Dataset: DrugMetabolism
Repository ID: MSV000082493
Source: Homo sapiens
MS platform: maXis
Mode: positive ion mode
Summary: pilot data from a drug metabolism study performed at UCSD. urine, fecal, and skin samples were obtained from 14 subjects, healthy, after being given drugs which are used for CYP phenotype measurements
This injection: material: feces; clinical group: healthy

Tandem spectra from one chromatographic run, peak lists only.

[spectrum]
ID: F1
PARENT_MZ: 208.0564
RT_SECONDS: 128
208.054 <24.2>
195.059 <6.1>
190.048 <24.8>
189.993 <6.9>
185.971 <6.6>
184.040 <5.0>
181.108 <5.5>
179.001 <5.8>
162.051 <100.0>
144.051 <6.3>
143.998 <6.9>
143.051 <7.7>
134.058 <6.9>
121.059 <4.4>

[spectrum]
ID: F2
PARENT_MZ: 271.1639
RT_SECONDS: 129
271.164 <100.0>
255.092 <5.2>
254.144 <4.3>
250.061 <5.2>
242.096 <5.9>
239.102 <4.0>
224.142 <4.2>
213.112 <4.9>
210.081 <5.7>
186.086 <5.2>
148.062 <5.2>
144.088 <4.2>
119.012 <9.9>
111.007 <5.0>

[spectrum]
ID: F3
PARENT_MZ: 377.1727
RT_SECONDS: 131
375.167 <63.3>
355.692 <61.6>
325.171 <60.0>
322.125 <65.0>
315.669 <51.6>
304.139 <45.0>
301.064 <63.3>
279.065 <46.7>
272.098 <58.3>
251.103 <48.3>
221.093 <48.3>
206.057 <58.3>
194.057 <55.0>
167.021 <100.0>

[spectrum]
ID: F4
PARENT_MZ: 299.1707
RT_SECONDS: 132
299.171 <100.0>
297.165 <12.3>
297.125 <11.4>
283.201 <12.3>
283.171 <35.2>
282.135 <17.4>
264.091 <9.3>
259.039 <17.7>
255.057 <10.1>
249.098 <9.0>
224.091 <24.3>
177.109 <9.5>
133.084 <18.0>
89.054 <16.9>

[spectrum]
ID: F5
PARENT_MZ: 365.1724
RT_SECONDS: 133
365.174 <100.0>
363.194 <20.5>
363.155 <57.3>
362.387 <14.5>
347.171 <20.5>
321.122 <18.8>
265.126 <16.7>
241.050 <13.7>
240.121 <16.2>
233.165 <14.5>
204.096 <20.9>
155.059 <15.0>
154.049 <15.4>
102.050 <26.5>

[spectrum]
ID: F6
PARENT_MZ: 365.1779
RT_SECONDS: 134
365.175 <100.0>
363.159 <26.0>
347.166 <39.4>
304.084 <14.4>
301.148 <10.9>
298.793 <11.2>
291.103 <10.9>
290.059 <11.2>
275.058 <9.9>
222.114 <14.1>
211.124 <16.0>
210.115 <14.7>
138.073 <11.5>
88.022 <11.2>

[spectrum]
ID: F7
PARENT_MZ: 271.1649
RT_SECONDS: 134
271.165 <100.0>
267.055 <4.5>
263.107 <6.9>
259.139 <6.4>
235.140 <4.7>
217.033 <6.4>
211.119 <6.6>
209.122 <5.4>
203.053 <5.2>
183.095 <7.6>
175.121 <6.9>
156.097 <5.4>
132.074 <5.7>
126.089 <5.7>

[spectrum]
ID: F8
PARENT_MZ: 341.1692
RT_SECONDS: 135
341.171 <100.0>
339.192 <14.8>
339.157 <16.2>
339.103 <10.5>
325.063 <5.2>
323.126 <7.3>
312.815 <4.5>
309.183 <4.5>
304.164 <4.6>
241.111 <4.7>
217.069 <5.5>
205.096 <5.5>
196.092 <4.5>
163.074 <19.3>

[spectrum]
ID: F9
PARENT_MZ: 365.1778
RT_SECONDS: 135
363.156 <100.0>
351.135 <45.3>
347.165 <76.0>
308.143 <52.0>
305.161 <37.3>
266.104 <42.7>
264.128 <40.0>
248.057 <45.3>
233.116 <45.3>
217.108 <40.0>
198.086 <38.7>
150.050 <46.7>
116.066 <60.0>
87.038 <45.3>

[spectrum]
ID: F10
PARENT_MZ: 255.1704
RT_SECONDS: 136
255.172 <64.6>
239.069 <9.7>
238.169 <5.8>
238.143 <7.0>
238.070 <100.0>
237.160 <13.4>
237.084 <48.8>
231.125 <6.8>
223.789 <5.6>
219.143 <7.1>
202.021 <7.7>
152.034 <4.9>
105.030 <7.3>
89.056 <4.8>

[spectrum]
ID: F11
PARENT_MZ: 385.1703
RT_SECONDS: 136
383.277 <68.8>
383.207 <53.1>
355.138 <53.1>
325.145 <100.0>
324.147 <98.5>
292.137 <56.3>
290.146 <65.6>
278.108 <79.7>
224.095 <59.4>
221.125 <50.0>
212.088 <50.0>
181.057 <64.1>
175.119 <54.7>
146.091 <68.8>

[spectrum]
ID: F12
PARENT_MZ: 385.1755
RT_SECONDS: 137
385.178 <100.0>
383.212 <3.6>
341.073 <2.7>
329.149 <2.7>
324.151 <14.0>
316.136 <4.1>
311.130 <2.7>
300.128 <2.9>
285.124 <4.8>
273.147 <3.2>
224.092 <3.1>
213.123 <3.4>
195.091 <3.4>
120.984 <2.8>

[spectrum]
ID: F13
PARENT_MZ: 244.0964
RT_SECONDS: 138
244.096 <100.0>
228.162 <4.9>
179.044 <6.2>
177.020 <5.8>
172.074 <4.9>
168.137 <5.1>
151.069 <6.6>
131.046 <31.4>
126.033 <8.1>
123.040 <5.6>
97.043 <5.3>
96.039 <19.4>
87.096 <5.8>
86.090 <44.9>

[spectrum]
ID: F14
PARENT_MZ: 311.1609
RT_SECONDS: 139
311.159 <35.7>
309.183 <100.0>
309.125 <5.7>
293.141 <6.2>
292.148 <3.9>
246.179 <4.3>
233.088 <5.2>
209.128 <21.4>
180.080 <3.6>
166.089 <4.9>
149.080 <4.4>
147.083 <3.7>
136.098 <3.5>
117.053 <3.5>

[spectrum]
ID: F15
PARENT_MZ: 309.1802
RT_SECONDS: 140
309.181 <100.0>
307.154 <12.0>
271.147 <6.7>
270.141 <8.4>
268.168 <6.5>
254.140 <7.7>
254.092 <7.7>
252.086 <6.5>
234.128 <6.5>
225.054 <8.0>
219.085 <6.5>
197.077 <8.2>
194.117 <9.2>
187.122 <8.4>

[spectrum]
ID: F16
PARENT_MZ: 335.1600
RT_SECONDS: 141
335.158 <100.0>
333.157 <7.0>
297.110 <18.8>
288.085 <8.5>
269.073 <7.9>
257.099 <7.0>
214.105 <6.4>
201.104 <7.0>
187.111 <7.5>
183.171 <6.4>
182.080 <6.8>
166.089 <6.2>
137.061 <9.5>
123.039 <12.6>

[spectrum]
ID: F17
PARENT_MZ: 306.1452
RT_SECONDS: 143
306.147 <100.0>
288.076 <9.5>
273.847 <9.5>
261.142 <34.8>
260.134 <42.6>
259.026 <9.5>
218.115 <12.2>
209.140 <10.1>
181.102 <8.9>
180.099 <19.9>
175.109 <11.6>
155.105 <9.8>
130.068 <12.2>
83.081 <11.6>

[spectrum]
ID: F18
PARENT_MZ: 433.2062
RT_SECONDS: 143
433.203 <100.0>
431.491 <9.9>
431.208 <9.4>
423.092 <8.0>
381.141 <9.4>
327.128 <8.7>
303.089 <9.9>
269.028 <7.3>
251.044 <7.0>
247.165 <9.0>
184.076 <8.0>
178.075 <8.0>
175.115 <7.0>
163.082 <7.3>

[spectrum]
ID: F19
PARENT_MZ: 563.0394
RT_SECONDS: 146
561.264 <4.5>
560.771 <5.5>
560.293 <5.3>
560.208 <5.3>
560.159 <4.8>
555.251 <4.3>
501.547 <4.6>
425.130 <4.5>
424.069 <5.1>
311.028 <6.9>
295.012 <13.1>
294.016 <19.9>
293.086 <4.6>
293.012 <100.0>

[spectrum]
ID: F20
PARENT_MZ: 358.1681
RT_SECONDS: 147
358.170 <100.0>
356.225 <6.0>
356.186 <12.9>
339.039 <6.0>
279.080 <9.0>
262.120 <6.9>
254.101 <6.0>
232.117 <5.5>
229.094 <7.2>
214.102 <6.5>
206.089 <7.0>
163.075 <10.1>
136.068 <6.0>
86.093 <8.0>

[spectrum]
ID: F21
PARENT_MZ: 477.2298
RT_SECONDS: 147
477.227 <100.0>
475.190 <10.3>
461.188 <5.3>
460.174 <7.6>
459.298 <5.3>
431.270 <4.7>
398.183 <5.5>
395.096 <6.3>
315.034 <4.7>
262.128 <6.8>
233.079 <5.8>
209.128 <6.8>
189.071 <4.7>
139.084 <4.7>

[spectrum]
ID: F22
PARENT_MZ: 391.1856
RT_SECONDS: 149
391.185 <100.0>
389.131 <3.9>
365.096 <4.2>
354.108 <3.3>
336.992 <3.3>
307.902 <4.4>
299.211 <3.3>
291.132 <4.1>
273.120 <7.6>
267.115 <3.3>
228.088 <3.6>
197.073 <3.3>
180.073 <3.3>
148.068 <3.4>

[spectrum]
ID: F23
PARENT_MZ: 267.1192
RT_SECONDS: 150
267.119 <100.0>
265.044 <4.8>
250.107 <4.4>
249.117 <4.6>
247.098 <5.8>
232.082 <5.2>
167.112 <4.6>
165.050 <5.8>
161.104 <5.0>
153.013 <5.2>
138.050 <4.2>
137.023 <6.0>
126.084 <4.6>
121.072 <7.8>

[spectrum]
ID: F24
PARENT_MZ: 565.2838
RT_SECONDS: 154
565.286 <100.0>
563.221 <2.7>
563.143 <16.1>
562.320 <3.1>
542.216 <2.5>
403.134 <3.0>
377.164 <2.4>
359.034 <3.0>
338.104 <5.3>
337.099 <9.8>
249.110 <2.9>
249.070 <2.4>
245.130 <2.5>
163.073 <2.5>

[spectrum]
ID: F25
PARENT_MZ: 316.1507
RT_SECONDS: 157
316.147 <24.7>
305.093 <14.1>
303.180 <7.8>
290.812 <7.4>
283.156 <6.7>
255.107 <9.2>
252.103 <7.8>
218.068 <7.8>
186.061 <7.0>
151.060 <6.7>
150.057 <6.5>
149.057 <100.0>
124.043 <7.8>
105.032 <10.8>

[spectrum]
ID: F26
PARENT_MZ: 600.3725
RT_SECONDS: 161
600.369 <100.0>
512.325 <13.4>
511.326 <33.1>
483.327 <24.6>
399.240 <10.4>
398.239 <21.0>
370.248 <11.0>
359.219 <10.1>
341.219 <34.4>
337.103 <17.6>
313.221 <14.3>
299.169 <17.4>
242.150 <44.6>
171.111 <37.0>

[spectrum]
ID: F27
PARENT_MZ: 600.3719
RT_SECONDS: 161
600.370 <100.0>
598.306 <20.1>
597.298 <18.3>
563.259 <18.0>
511.321 <39.5>
483.327 <25.3>
430.265 <15.9>
412.256 <24.9>
341.216 <45.3>
313.226 <19.7>
299.171 <24.9>
242.149 <43.3>
228.126 <16.3>
171.107 <43.6>

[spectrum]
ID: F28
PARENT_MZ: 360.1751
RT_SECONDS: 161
360.177 <100.0>
358.150 <8.5>
343.150 <4.1>
342.100 <5.2>
331.842 <4.9>
301.127 <3.9>
296.111 <4.4>
293.186 <3.9>
270.119 <4.4>
266.814 <5.2>
257.093 <4.0>
198.102 <3.9>
185.125 <4.0>
163.073 <5.9>

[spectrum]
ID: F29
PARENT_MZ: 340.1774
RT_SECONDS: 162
340.179 <100.0>
338.108 <43.0>
337.103 <5.3>
329.122 <3.9>
309.175 <3.9>
277.029 <4.8>
214.107 <4.8>
196.094 <8.6>
189.117 <4.0>
182.077 <4.6>
141.064 <3.8>
126.099 <4.0>
118.089 <3.9>
100.049 <3.8>

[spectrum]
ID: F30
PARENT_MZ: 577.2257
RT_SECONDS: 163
577.223 <100.0>
575.267 <8.1>
574.209 <3.8>
447.189 <3.9>
392.947 <3.7>
377.162 <3.6>
365.139 <8.1>
337.097 <14.7>
268.171 <5.4>
267.159 <13.9>
180.100 <4.6>
180.061 <3.8>
169.070 <3.5>
97.026 <3.7>
